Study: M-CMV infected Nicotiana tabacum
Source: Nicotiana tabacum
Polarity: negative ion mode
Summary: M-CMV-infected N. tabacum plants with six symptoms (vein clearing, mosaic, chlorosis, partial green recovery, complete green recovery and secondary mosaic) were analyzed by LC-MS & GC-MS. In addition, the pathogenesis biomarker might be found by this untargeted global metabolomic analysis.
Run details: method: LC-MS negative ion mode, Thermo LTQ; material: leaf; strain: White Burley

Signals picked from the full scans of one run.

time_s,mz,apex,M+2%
298,538.3,4.7e2,-
298,569.3,4.1e3,13
298,591.3,7.6e2,-
298,699.4,6.9e2,-
298,625.3,6.8e2,-
298,544.5,6.4e2,-
298,761.6,6.3e2,-
298,711.3,6.2e2,-
298,551.2,4.8e2,-
298,236.1,1.4e3,-
298,503.4,9.6e2,-
298,364.3,7.2e2,-
298,460.4,6.6e2,-
298,685.3,5.6e2,-
298,617.1,5.6e2,-
298,543.4,5.5e2,-
298,688.2,5.4e2,-
298,862.2,5.3e2,-
298,874.2,4.8e2,-
299,381.2,1.9e3,-
299,286.9,1.2e3,-
299,376.2,9.5e2,-
299,206.3,7.2e2,-
299,843.0,6.2e2,-
299,655.2,6.0e2,-
299,699.1,4.1e3,19
299,356.8,2.0e3,-
299,698.4,1.8e3,-
299,323.3,1.7e3,-
299,355.3,7.3e2,-
299,536.6,6.2e2,-
299,390.2,5.3e2,-
299,407.2,5.3e2,-
299,526.5,4.7e2,-
300,383.1,1.3e3,-
300,96.3,1.1e3,-
300,378.4,1.0e3,-
300,612.9,7.8e2,-
300,732.5,6.6e2,-
300,818.6,4.6e2,-
300,515.3,6.3e2,-
300,831.3,6.2e2,-
300,509.4,5.7e2,-
300,832.5,5.7e2,-
300,737.0,5.0e2,-
300,967.5,4.7e2,-
301,507.4,1.7e3,-
301,142.3,1.4e3,-
301,710.2,1.1e3,-
301,356.2,8.5e2,-
301,389.1,7.7e2,-
301,584.2,6.2e2,-
301,553.4,5.0e2,-
301,505.5,4.2e3,-
301,229.0,3.3e3,-
301,401.0,2.6e3,-
301,371.0,1.1e3,-
301,364.6,1.0e3,-
301,504.6,1.0e3,-
301,402.3,7.8e2,-
301,358.2,7.5e2,-
301,490.5,6.5e2,-
301,584.6,6.2e2,-
301,650.0,5.1e2,-
301,785.8,4.8e2,-
301,458.6,4.8e2,-
302,449.3,2.9e3,-
302,429.0,2.4e3,-
302,698.0,9.8e2,-
302,583.5,9.5e2,-
302,643.1,8.6e2,-
302,519.3,8.4e2,-
302,527.4,8.0e2,-
302,649.4,7.3e2,-
302,875.3,6.4e2,-
302,813.3,6.1e2,-
302,661.4,5.6e2,-
302,469.3,5.5e2,-
302,535.4,5.2e2,-
302,385.1,3.8e3,-
302,235.2,2.1e3,-
302,380.5,2.0e3,-
302,707.4,2.0e3,-
302,474.9,1.9e3,-
302,413.0,1.9e3,-
302,400.5,1.6e3,-
302,603.5,1.4e3,-
302,359.3,1.3e3,-
302,604.6,1.2e3,-
302,445.3,1.0e3,-
302,491.4,9.4e2,-
302,480.8,7.2e2,-
302,412.4,7.2e2,-
302,368.2,7.0e2,-
302,752.5,6.7e2,-
302,354.7,6.6e2,-
302,443.1,6.3e2,-
302,665.6,6.0e2,-
302,776.5,5.5e2,-
302,352.6,4.9e2,-
